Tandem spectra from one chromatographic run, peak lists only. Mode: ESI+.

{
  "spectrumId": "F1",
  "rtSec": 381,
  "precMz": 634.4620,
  "productMz": [133.082,147.076,158.965,163.114,190.994,207.177,223.139,248.208,288.915,295.190,300.918,317.249,335.257,341.198,368.978,371.889,396.481,482.362,575.183,617.422,620.508,631.240],
  "int": [100,51,53,49,53,53,73,56,53,56,63,62,68,63,53,73,52,53,53,65,51,100]
}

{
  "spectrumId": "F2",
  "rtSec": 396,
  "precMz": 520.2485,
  "productMz": [104.111,119.082,184.069,187.097,217.189,239.180,340.166,371.184,373.230,373.903,379.264,430.790,436.189,480.478,498.499,498.599,502.508,505.274,507.486,507.993,517.375,520.242],
  "int": [3,3,3,3,3,3,4,3,3,5,3,4,4,3,5,4,3,4,3,3,5,100]
}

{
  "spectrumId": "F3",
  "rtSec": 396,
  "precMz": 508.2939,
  "productMz": [153.128,155.070,243.111,248.126,252.123,259.108,280.150,291.050,292.155,334.154,362.194,367.169,368.203,369.215,404.127,409.167,423.211,474.062,503.606,506.231,506.318,508.287],
  "int": [7,25,11,27,7,9,8,8,8,11,27,9,8,8,8,11,9,8,9,9,10,100]
}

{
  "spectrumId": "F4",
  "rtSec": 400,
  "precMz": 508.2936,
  "productMz": [111.044,149.079,151.076,171.066,215.091,226.958,232.930,235.205,248.129,255.138,271.323,301.208,362.192,368.177,444.458,452.686,465.757,481.134,495.378,497.679,506.316,508.290],
  "int": [24,21,30,27,24,21,21,21,34,22,26,22,27,21,29,24,25,23,26,25,31,100]
}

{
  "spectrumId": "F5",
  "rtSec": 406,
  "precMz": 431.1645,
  "productMz": [149.145,156.087,226.956,265.199,273.064,288.063,289.169,294.948,322.210,335.254,338.124,349.237,353.198,363.266,375.209,415.309,422.004,422.806,429.163,429.227,429.320,431.160],
  "int": [7,5,6,6,6,8,7,7,5,7,6,7,6,7,6,6,7,7,66,7,21,100]
}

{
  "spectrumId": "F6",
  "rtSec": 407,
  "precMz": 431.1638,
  "productMz": [139.149,142.153,145.094,169.101,170.933,184.142,199.144,202.135,207.213,329.272,331.185,345.021,351.259,361.228,381.173,391.051,393.085,410.332,429.065,429.159,429.316,431.161],
  "int": [8,7,7,8,6,7,6,7,7,7,7,6,7,7,7,8,10,8,6,81,51,100]
}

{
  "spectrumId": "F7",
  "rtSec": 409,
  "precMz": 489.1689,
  "productMz": [174.149,189.170,207.971,247.209,288.926,289.921,292.230,294.220,307.102,344.182,346.197,365.144,402.764,406.170,413.256,419.123,424.186,431.109,485.282,487.167,487.357,489.164],
  "int": [6,7,6,6,21,7,6,6,8,6,7,7,6,6,6,7,7,6,9,100,17,88]
}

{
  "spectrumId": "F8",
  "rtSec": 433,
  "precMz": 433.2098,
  "productMz": [109.107,197.001,241.080,247.212,255.107,259.076,263.112,285.183,304.234,311.299,311.856,321.245,322.879,333.245,349.163,359.083,424.321,430.398,431.096,431.284,431.356,433.205],
  "int": [11,10,8,8,9,8,10,8,8,9,8,11,8,7,10,12,10,8,9,9,8,100]
}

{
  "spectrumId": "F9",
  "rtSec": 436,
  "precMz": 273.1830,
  "productMz": [110.102,110.117,137.130,158.970,191.088,193.196,193.959,194.197,195.220,212.211,214.910,223.824,225.216,237.181,244.143,255.287,271.127,271.235,271.284,271.317],
  "int": [44,62,46,64,53,51,43,100,41,52,50,42,56,42,62,49,81,43,43,36]
}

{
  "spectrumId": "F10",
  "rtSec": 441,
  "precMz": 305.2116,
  "productMz": [110.884,135.119,149.130,151.152,167.178,192.181,193.085,215.176,220.129,235.208,241.222,247.851,255.803,263.157,266.890,267.163,286.186,295.703,298.946,303.149,303.250,305.210],
  "int": [4,4,3,3,3,4,3,3,3,3,3,3,3,3,3,3,3,3,3,3,3,100]
}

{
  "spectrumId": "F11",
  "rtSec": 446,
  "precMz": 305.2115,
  "productMz": [81.959,93.065,138.048,161.140,184.031,213.155,238.934,253.159,263.196,266.165,267.173,276.035,276.177,285.089,285.287,286.195,287.199,288.209,297.129,303.170,303.246,305.210],
  "int": [8,8,7,7,8,6,7,7,7,8,6,7,6,8,6,7,6,6,8,8,6,100]
}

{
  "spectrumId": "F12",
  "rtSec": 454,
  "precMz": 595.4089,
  "productMz": [134.997,137.100,184.969,253.216,263.135,279.148,286.299,311.297,317.179,318.182,319.188,320.159,321.161,335.189,336.187,344.234,353.265,428.237,453.232,458.710,580.398,592.364],
  "int": [9,7,10,8,7,7,9,8,100,32,14,8,7,25,13,7,8,11,9,8,10,8]
}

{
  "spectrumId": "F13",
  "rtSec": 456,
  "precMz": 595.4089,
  "productMz": [49.919,138.136,263.138,301.153,317.179,317.232,318.182,319.186,320.256,327.195,335.185,340.346,346.757,353.187,353.235,357.211,358.205,459.166,511.326,527.163,587.362,593.377],
  "int": [12,11,9,9,100,10,40,14,9,10,26,9,9,9,11,12,9,13,9,9,10,9]
}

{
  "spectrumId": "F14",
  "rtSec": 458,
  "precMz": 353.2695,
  "productMz": [123.077,123.130,133.103,139.111,158.968,160.144,201.988,205.159,219.218,254.230,267.164,273.180,274.182,277.074,285.175,286.182,287.169,298.211,304.207,317.998,335.299,353.266],
  "int": [4,5,4,5,4,4,4,4,4,4,15,14,4,5,24,7,4,4,4,4,10,100]
}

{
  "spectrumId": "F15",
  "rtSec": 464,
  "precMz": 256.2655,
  "productMz": [115.956,133.098,139.116,172.056,181.159,189.159,190.181,216.923,218.217,239.177,241.052,256.264],
  "int": [5,4,4,5,5,5,4,4,4,6,4,100]
}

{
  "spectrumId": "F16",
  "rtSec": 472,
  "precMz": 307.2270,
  "productMz": [131.060,135.045,135.075,152.144,161.135,168.057,172.098,178.132,180.055,181.165,209.141,221.188,239.143,258.164,267.309,273.170,278.162,283.719,295.177,305.157,305.210,307.224],
  "int": [8,6,7,6,6,6,6,6,8,6,8,7,6,7,6,6,8,6,6,32,10,100]
}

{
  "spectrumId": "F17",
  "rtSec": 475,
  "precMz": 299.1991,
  "productMz": [109.101,135.082,135.115,144.072,154.988,155.107,156.981,163.155,171.100,180.129,186.187,216.108,219.188,223.211,228.168,239.200,252.206,258.279,271.104,273.893,297.259,299.196],
  "int": [7,7,8,6,8,8,7,9,7,7,7,8,7,7,7,15,8,6,7,9,8,100]
}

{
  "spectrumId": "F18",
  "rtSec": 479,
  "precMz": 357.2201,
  "productMz": [109.098,187.070,231.066,237.113,291.716,294.179,302.252,303.308,309.166,311.227,318.740,321.240,322.240,334.154,335.210,335.680,336.275,338.333,354.271,355.247,355.279,357.215],
  "int": [7,8,6,6,7,7,7,7,9,7,6,31,7,6,7,7,7,9,6,11,11,100]
}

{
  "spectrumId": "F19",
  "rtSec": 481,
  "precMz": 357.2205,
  "productMz": [203.978,220.934,235.208,264.104,295.290,303.315,310.312,311.194,317.714,318.741,319.199,319.732,321.240,322.244,335.746,338.348,341.169,354.921,355.119,355.174,355.277,357.217],
  "int": [2,4,2,2,2,2,3,2,2,2,3,2,22,9,2,3,2,2,2,2,3,100]
}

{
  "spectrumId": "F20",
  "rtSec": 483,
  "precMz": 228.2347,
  "productMz": [58.076,90.978,112.131,139.104,145.930,152.078,154.971,155.090,157.084,164.098,173.101,176.100,178.111,185.097,185.124,187.118,188.128,195.134,196.116,199.127,205.142,228.231],
  "int": [7,7,7,10,9,7,7,7,7,15,7,9,23,7,7,15,9,7,17,8,9,100]
}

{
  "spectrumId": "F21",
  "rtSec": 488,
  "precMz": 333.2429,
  "productMz": [95.090,106.947,109.098,135.029,142.101,149.133,165.124,177.164,179.140,183.139,197.127,218.200,257.050,284.179,298.018,331.138,331.223,333.241],
  "int": [5,4,5,7,5,5,5,6,4,5,5,5,5,4,5,5,5,100]
}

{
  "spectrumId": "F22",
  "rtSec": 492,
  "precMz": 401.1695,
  "productMz": [91.054,133.100,136.979,139.078,140.901,151.113,286.307,311.298,317.207,320.213,321.240,322.242,325.200,327.739,333.244,339.227,340.199,385.341,399.224,399.317,399.369,401.165],
  "int": [7,5,6,6,5,6,6,6,5,5,67,9,6,8,10,7,5,8,6,24,6,100]
}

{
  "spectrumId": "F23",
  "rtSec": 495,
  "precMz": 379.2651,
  "productMz": [71.036,82.953,140.120,177.165,179.184,216.132,217.194,223.101,233.089,235.204,281.244,297.267,298.156,299.145,303.240,315.163,335.181,337.204,341.320,341.702,377.241,379.261],
  "int": [5,5,5,5,6,6,14,5,6,12,14,9,6,6,5,5,5,8,6,6,9,100]
}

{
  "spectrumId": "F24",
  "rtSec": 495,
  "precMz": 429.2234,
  "productMz": [143.085,214.972,220.180,226.951,294.705,309.173,311.307,312.306,319.181,344.755,354.284,381.294,408.218,411.332,427.304,429.218],
  "int": [8,7,6,13,6,9,9,9,5,9,6,7,8,9,12,100]
}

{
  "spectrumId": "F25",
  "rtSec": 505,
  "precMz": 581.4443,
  "productMz": [107.980,213.129,252.918,272.009,285.176,299.191,301.180,313.161,324.304,350.186,430.456,442.844,467.133,472.045,528.978,529.029,539.295,561.420,578.333,579.300,579.357,581.439],
  "int": [8,7,7,8,7,9,9,7,7,9,9,7,8,7,7,8,7,9,7,8,8,100]
}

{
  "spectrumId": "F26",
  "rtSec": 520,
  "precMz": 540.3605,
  "productMz": [177.110,205.111,213.129,231.090,269.991,285.832,326.152,402.807,489.485,491.496,498.496,501.499,507.501,508.000,510.498,519.065,519.491,529.860,537.343,537.857,538.394,540.353],
  "int": [12,11,9,9,10,10,11,10,12,12,24,14,11,12,10,11,31,12,10,10,10,100]
}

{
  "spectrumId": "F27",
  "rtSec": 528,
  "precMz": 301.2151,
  "productMz": [95.089,125.098,142.165,149.137,156.055,163.975,164.153,185.110,199.110,217.189,229.233,235.211,239.242,240.240,252.912,257.247,258.252,259.257,276.251,299.315,301.211],
  "int": [14,8,7,11,8,11,7,7,11,9,7,9,9,12,8,28,61,7,10,5,100]
}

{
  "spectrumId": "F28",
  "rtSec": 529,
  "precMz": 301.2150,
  "productMz": [96.096,109.106,117.090,132.126,150.138,172.093,220.889,230.990,236.137,239.237,256.246,257.247,258.249,259.253,263.131,278.274,295.200,298.276,299.194,299.265,299.326,301.211],
  "int": [5,7,5,5,5,7,5,6,5,11,5,23,69,5,5,5,5,5,5,5,5,100]
}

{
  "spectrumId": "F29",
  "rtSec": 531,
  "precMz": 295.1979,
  "productMz": [95.087,103.076,108.934,117.094,121.100,139.113,143.135,149.132,151.147,158.967,160.133,187.185,237.227,239.234,242.166,257.248,258.196,263.138,275.254,293.203,293.244,295.195],
  "int": [6,7,6,10,6,6,5,6,5,6,17,6,6,10,6,100,5,5,15,10,6,10]
}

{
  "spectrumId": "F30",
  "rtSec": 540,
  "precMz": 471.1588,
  "productMz": [101.067,115.956,156.924,161.128,215.167,295.211,322.228,327.227,335.212,337.100,350.365,363.209,376.702,427.307,438.295,467.546,468.291,468.545,469.079,469.157,469.326,471.156],
  "int": [6,6,7,5,6,6,6,6,5,5,7,5,6,5,8,5,6,10,6,72,6,100]
}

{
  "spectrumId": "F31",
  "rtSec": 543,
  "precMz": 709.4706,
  "productMz": [137.102,225.838,226.943,226.949,301.220,348.289,357.136,376.293,379.233,526.259,567.430,576.688,595.410,615.887,651.256,690.454,702.260,705.200,706.536,707.477,707.516,709.464],
  "int": [5,5,6,5,5,6,6,6,5,5,5,7,6,8,6,5,7,5,14,9,8,100]
}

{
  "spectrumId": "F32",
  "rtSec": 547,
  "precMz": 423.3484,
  "productMz": [131.083,161.129,190.173,205.162,241.204,253.086,255.221,257.222,286.926,288.923,299.204,307.276,309.201,314.243,318.154,342.206,357.128,380.152,385.229,400.187,421.303,423.344],
  "int": [6,6,11,6,8,6,7,6,7,9,8,7,6,8,7,8,7,6,7,8,6,100]
}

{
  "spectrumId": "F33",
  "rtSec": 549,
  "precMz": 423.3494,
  "productMz": [109.104,147.132,148.174,161.060,219.056,241.194,243.146,253.197,257.222,288.921,313.203,315.366,321.146,336.826,341.290,354.313,363.042,379.787,412.334,415.285,421.231,423.343],
  "int": [5,6,5,5,5,4,5,4,5,9,6,5,5,5,4,5,5,5,6,5,9,100]
}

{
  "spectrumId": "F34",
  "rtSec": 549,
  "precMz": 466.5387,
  "productMz": [173.086,173.134,183.171,214.246,242.281,261.922,278.906,296.296,336.176,353.306,367.214,381.305,389.200,393.195,399.229,463.767,466.535],
  "int": [6,6,6,7,12,6,8,6,5,7,8,6,6,8,6,8,100]
}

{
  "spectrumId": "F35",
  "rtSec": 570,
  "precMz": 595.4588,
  "productMz": [141.090,164.156,184.980,245.089,279.109,291.156,314.261,331.189,376.178,380.261,391.193,430.171,449.757,456.846,459.178,482.764,546.702,548.248,549.255,578.460,592.767,595.452],
  "int": [5,5,4,4,5,5,4,4,4,4,4,5,4,6,5,4,5,9,5,9,4,100]
}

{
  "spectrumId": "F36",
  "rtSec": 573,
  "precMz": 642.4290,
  "productMz": [257.190,291.282,299.208,320.195,334.311,359.170,402.708,450.310,455.324,573.471,574.082,575.375,576.029,599.448,605.858,622.886,624.506,625.561,636.143,639.411,640.085,640.450],
  "int": [47,45,46,41,48,51,45,54,39,42,39,45,49,47,42,42,39,41,42,100,71,67]
}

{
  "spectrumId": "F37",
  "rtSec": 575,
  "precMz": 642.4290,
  "productMz": [133.082,144.074,166.094,201.162,226.954,235.128,239.156,288.923,301.215,397.354,517.235,518.208,606.391,606.906,607.402,638.469,639.413,639.701,639.951,640.429,640.732,642.423],
  "int": [8,9,8,11,16,8,8,8,8,8,10,8,9,9,8,8,12,9,10,17,8,100]
}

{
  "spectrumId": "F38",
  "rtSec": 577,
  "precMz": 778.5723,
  "productMz": [195.175,226.949,247.237,252.271,264.265,265.253,265.277,266.249,282.284,300.292,329.247,548.488,566.510,567.509,584.524,585.519,602.536,603.532,604.552,605.551,620.424,776.139],
  "int": [10,13,8,15,26,11,10,13,21,20,10,17,17,13,23,20,100,24,14,8,10,9]
}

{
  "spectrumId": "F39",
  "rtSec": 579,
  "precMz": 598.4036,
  "productMz": [155.097,177.116,197.994,207.099,226.954,240.114,258.071,323.240,362.349,375.059,472.287,521.030,526.701,560.807,563.459,573.028,580.517,594.725,595.452,595.935,596.289,598.396],
  "int": [9,10,10,8,7,10,8,9,7,7,7,10,9,8,8,10,8,10,10,7,8,100]
}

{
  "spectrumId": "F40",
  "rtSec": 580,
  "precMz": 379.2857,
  "productMz": [111.113,140.153,145.104,147.944,155.087,173.134,179.033,188.136,195.109,196.178,223.137,240.901,245.747,255.269,306.892,319.270,325.272,341.227,369.223,377.696,377.754,379.283],
  "int": [4,3,3,3,3,3,3,3,3,3,3,3,3,7,3,3,3,3,3,3,3,100]
}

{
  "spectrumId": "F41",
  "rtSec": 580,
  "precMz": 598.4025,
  "productMz": [115.086,133.089,144.084,145.104,177.110,267.098,283.250,299.266,311.213,379.279,413.070,430.909,461.271,462.268,505.345,529.386,564.437,594.900,595.381,595.440,595.927,598.397],
  "int": [6,5,8,5,6,6,5,5,6,5,5,14,6,6,5,5,5,5,17,6,7,100]
}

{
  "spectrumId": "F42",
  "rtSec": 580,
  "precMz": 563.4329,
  "productMz": [158.966,217.192,226.955,236.030,244.936,255.934,288.915,293.207,311.226,334.209,357.813,362.924,397.231,401.778,424.834,498.501,505.245,528.791,549.427,560.377,561.274,563.428],
  "int": [15,7,5,6,5,5,5,5,6,5,5,10,5,5,5,6,6,6,6,5,5,100]
}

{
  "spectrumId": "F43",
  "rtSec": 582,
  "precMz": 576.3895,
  "productMz": [175.114,216.905,226.948,230.036,231.187,254.145,256.259,259.195,306.889,308.904,309.891,347.128,371.817,375.151,484.922,525.469,560.506,565.399,565.881,573.898,574.404,576.383],
  "int": [12,16,13,12,12,13,12,13,16,15,12,13,13,14,12,13,16,22,13,27,19,100]
}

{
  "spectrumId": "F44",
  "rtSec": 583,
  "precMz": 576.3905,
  "productMz": [133.083,163.145,235.205,298.919,309.170,364.200,375.202,379.299,434.035,444.320,444.861,488.848,501.042,529.043,565.393,566.397,566.885,573.394,574.331,574.404,574.735,576.385],
  "int": [4,3,5,4,5,4,3,4,4,4,3,4,4,4,7,7,4,4,6,5,4,100]
}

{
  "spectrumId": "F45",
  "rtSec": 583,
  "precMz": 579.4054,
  "productMz": [133.082,226.948,235.092,252.861,310.911,342.239,397.318,424.112,457.411,470.356,526.313,559.507,574.826,575.890,576.038,576.386,576.463,576.886,577.204,577.390,577.891,579.397],
  "int": [10,11,9,9,8,12,8,9,8,8,8,9,13,11,11,100,8,57,10,35,14,41]
}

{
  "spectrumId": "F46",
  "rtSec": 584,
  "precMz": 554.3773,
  "productMz": [139.146,177.116,179.182,199.124,252.880,270.983,271.238,305.152,354.242,355.160,362.925,390.874,411.316,465.011,510.504,527.990,529.001,529.981,532.321,551.360,551.893,554.374],
  "int": [9,10,9,10,9,9,9,9,12,10,9,9,9,9,13,10,9,11,12,19,9,100]
}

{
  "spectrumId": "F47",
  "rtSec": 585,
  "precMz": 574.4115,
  "productMz": [145.101,177.116,197.007,199.146,204.100,221.134,249.986,278.218,323.215,346.798,371.157,373.211,374.882,423.252,431.398,442.204,442.871,478.436,507.025,565.393,571.417,572.333],
  "int": [55,46,51,46,52,59,48,49,57,48,48,55,53,48,58,88,48,53,52,100,76,47]
}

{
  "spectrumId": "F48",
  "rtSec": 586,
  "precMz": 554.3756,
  "productMz": [115.075,265.182,276.161,284.931,299.050,345.220,353.209,362.940,370.310,385.182,471.985,508.548,513.679,527.995,529.482,542.595,551.346,551.427,551.896,552.286,552.401,554.371],
  "int": [4,3,3,4,3,4,4,3,5,3,4,4,3,4,4,3,15,3,5,3,6,100]
}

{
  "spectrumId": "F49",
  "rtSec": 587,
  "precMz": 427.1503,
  "productMz": [113.098,175.008,182.988,218.958,226.950,289.166,293.198,294.938,310.820,331.286,334.242,341.231,349.025,356.835,358.299,361.198,383.247,385.186,420.142,424.321,425.133,425.284],
  "int": [26,24,28,26,100,24,27,24,28,24,27,25,25,25,26,25,26,30,30,25,26,71]
}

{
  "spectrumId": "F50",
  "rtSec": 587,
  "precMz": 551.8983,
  "productMz": [153.086,175.151,177.118,192.065,243.180,254.135,262.128,266.217,280.993,380.789,410.324,455.277,463.252,527.994,529.006,537.005,537.531,540.902,540.992,543.883,549.310,550.304],
  "int": [52,49,49,46,58,46,43,48,44,48,54,46,55,100,45,49,45,47,47,45,54,43]
}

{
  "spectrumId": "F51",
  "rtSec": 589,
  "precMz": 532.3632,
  "productMz": [158.958,175.135,188.109,226.958,328.204,329.258,343.009,361.168,386.273,395.228,466.385,516.387,518.462,521.376,521.866,529.390,529.873,530.339,530.383,530.434,530.525,532.358],
  "int": [3,3,5,4,3,6,4,4,3,4,4,4,4,4,5,4,6,4,5,4,8,100]
}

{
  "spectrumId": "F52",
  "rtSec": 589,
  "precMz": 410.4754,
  "productMz": [109.064,161.130,173.918,214.251,236.149,241.151,242.293,270.279,284.293,323.224,325.204,330.150,335.403,336.330,341.224,341.250,343.131,370.230,371.151,391.323,410.470],
  "int": [10,8,7,10,12,7,10,9,9,9,11,8,7,8,8,7,8,7,5,10,100]
}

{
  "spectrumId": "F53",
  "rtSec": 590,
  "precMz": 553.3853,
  "productMz": [117.960,142.949,159.108,173.150,227.961,273.202,276.214,326.652,356.719,401.262,469.226,487.147,504.259,509.969,528.010,529.505,543.380,550.571,550.617,551.266,551.326,553.381],
  "int": [8,11,10,8,8,11,9,11,8,11,12,10,9,8,11,11,10,9,9,8,22,100]
}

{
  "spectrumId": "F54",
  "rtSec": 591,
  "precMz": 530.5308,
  "productMz": [122.057,183.214,184.883,189.175,226.953,239.174,254.142,277.098,278.919,339.135,342.203,363.172,378.222,395.230,395.753,465.216,521.867,523.965,527.095,527.544,528.548,530.523],
  "int": [48,53,49,55,52,54,56,48,51,52,53,54,51,64,58,100,86,54,59,52,52,93]
}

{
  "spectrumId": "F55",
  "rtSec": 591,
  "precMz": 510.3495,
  "productMz": [120.138,133.087,210.112,243.143,254.148,267.189,276.161,284.303,310.199,342.184,347.205,367.264,371.322,424.326,442.863,467.181,499.346,500.361,504.652,507.352,508.546,510.344],
  "int": [4,4,4,4,9,5,4,4,5,9,4,5,4,4,5,4,13,5,5,5,50,100]
}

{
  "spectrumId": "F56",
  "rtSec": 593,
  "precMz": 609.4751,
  "productMz": [105.068,230.939,234.894,253.209,283.160,293.193,371.157,391.248,419.163,420.183,465.195,488.320,524.329,570.373,574.248,575.379,591.468,593.493,606.390,606.490,607.422,609.468],
  "int": [6,6,5,5,5,4,5,6,4,5,5,5,4,4,6,5,5,6,10,5,6,100]
}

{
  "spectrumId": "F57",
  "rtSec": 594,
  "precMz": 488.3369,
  "productMz": [133.086,161.014,177.110,189.005,226.955,232.126,318.278,352.891,353.086,378.303,402.808,408.319,429.878,471.272,477.340,477.843,485.255,485.289,485.330,485.549,486.503,488.331],
  "int": [7,7,6,7,7,8,6,16,6,9,7,8,7,8,11,18,6,7,13,6,7,100]
}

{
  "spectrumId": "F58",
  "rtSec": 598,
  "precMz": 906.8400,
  "productMz": [226.951,235.135,249.169,324.053,336.932,345.102,362.921,409.171,422.892,430.908,498.902,510.184,566.918,578.778,597.164,612.424,703.863,754.721,789.386,902.499,903.556,904.683],
  "int": [100,24,25,31,22,20,31,22,23,30,21,22,25,21,23,22,41,21,21,21,32,26]
}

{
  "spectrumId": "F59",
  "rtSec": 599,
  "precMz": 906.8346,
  "productMz": [90.978,158.960,225.118,226.859,226.952,227.255,302.186,308.879,430.920,432.005,465.210,474.890,487.050,493.042,546.087,586.527,634.895,703.842,716.406,770.845,904.544,904.676],
  "int": [31,29,30,25,100,24,25,23,27,33,45,25,28,25,25,25,30,27,31,40,42,30]
}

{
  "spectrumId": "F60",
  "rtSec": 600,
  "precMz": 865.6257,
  "productMz": [133.121,158.980,165.124,201.089,226.945,226.985,242.930,264.185,349.185,354.085,362.935,388.862,431.927,465.229,554.880,577.778,631.488,639.395,663.784,727.062,795.532,865.618],
  "int": [11,11,10,9,21,10,9,11,8,9,9,12,9,8,10,10,8,11,11,9,9,100]
}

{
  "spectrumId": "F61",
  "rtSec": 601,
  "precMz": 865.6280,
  "productMz": [133.082,158.962,226.953,268.958,294.947,305.896,399.304,429.280,430.936,445.369,469.282,520.853,524.811,555.785,592.809,627.404,660.780,684.916,708.152,725.185,749.459,865.620],
  "int": [5,5,12,6,5,6,6,5,5,5,5,7,5,6,9,5,5,6,6,5,6,100]
}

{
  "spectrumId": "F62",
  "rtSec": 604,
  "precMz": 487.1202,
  "productMz": [90.084,116.053,117.057,172.115,173.118,174.109,175.119,194.126,200.953,218.103,270.308,283.076,439.135,440.132,441.132,441.233,442.335,443.137,443.342,446.436,485.120,485.310],
  "int": [3,16,6,100,14,10,3,4,6,4,3,3,10,4,5,4,3,4,3,4,7,5]
}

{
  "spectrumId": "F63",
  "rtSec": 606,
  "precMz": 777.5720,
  "productMz": [184.896,218.113,220.932,226.945,242.915,247.078,271.068,282.280,387.020,389.326,414.280,418.060,419.082,452.153,472.902,525.487,569.427,573.872,737.208,775.463,775.563,777.564],
  "int": [9,8,7,15,8,10,10,8,8,8,8,8,9,8,9,8,9,8,8,8,10,100]
}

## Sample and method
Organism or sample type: Cyanobacteria
MS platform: maXis
Study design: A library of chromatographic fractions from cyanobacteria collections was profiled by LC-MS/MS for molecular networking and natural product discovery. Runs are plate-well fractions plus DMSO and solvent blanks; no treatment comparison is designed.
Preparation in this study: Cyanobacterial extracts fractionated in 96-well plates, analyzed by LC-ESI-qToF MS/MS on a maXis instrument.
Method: LC-ESI-qToF MS/MS, maXis
Dataset: Cyanobacteria
